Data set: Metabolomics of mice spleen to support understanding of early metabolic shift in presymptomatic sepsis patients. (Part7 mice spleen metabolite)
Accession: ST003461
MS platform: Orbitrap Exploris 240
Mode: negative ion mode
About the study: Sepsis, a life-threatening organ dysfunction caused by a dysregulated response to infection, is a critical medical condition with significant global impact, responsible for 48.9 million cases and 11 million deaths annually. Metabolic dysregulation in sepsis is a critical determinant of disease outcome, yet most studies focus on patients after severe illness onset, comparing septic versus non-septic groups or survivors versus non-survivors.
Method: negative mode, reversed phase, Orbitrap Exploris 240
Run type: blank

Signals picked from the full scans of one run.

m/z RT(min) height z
576.862 9.16 4.3e4 -
308.864 9.16 4.3e4 -
556.720 9.16 3.8e4 -
159.887 9.16 3.4e4 -
519.778 9.16 3.2e4 -
102.957 9.16 3.0e4 -
539.826 9.16 2.9e4 -
355.849 9.17 3.4e4 -
290.890 9.17 2.8e4 -
388.890 9.17 2.7e4 -
790.694 9.17 2.4e4 -
330.827 9.17 2.3e4 -
324.835 9.18 5.5e4 -
327.831 9.18 4.6e4 -
744.784 9.18 3.8e4 -
507.876 9.18 3.5e4 -
174.926 9.18 3.2e4 -
180.919 9.18 3.2e4 -
348.839 9.18 3.0e4 -
236.920 9.18 2.9e4 -
608.735 9.18 2.7e4 -
350.857 9.18 2.3e4 -
324.846 9.18 2.2e4 -
635.144 9.19 5.9e4 -
567.157 9.19 5.1e4 -
238.858 9.19 4.0e4 -
295.882 9.19 3.6e4 -
228.897 9.19 3.1e4 -
204.897 9.19 3.0e4 -
417.849 9.19 3.0e4 -
182.902 9.19 2.9e4 -
227.901 9.19 2.8e4 -
336.878 9.19 2.3e4 -
223.901 9.20 9.9e4 -
235.858 9.20 6.8e4 -
747.692 9.20 6.0e4 -
416.150 9.20 4.8e4 -
270.971 9.20 4.3e4 -
679.705 9.20 3.6e4 -
209.918 9.20 3.3e4 -
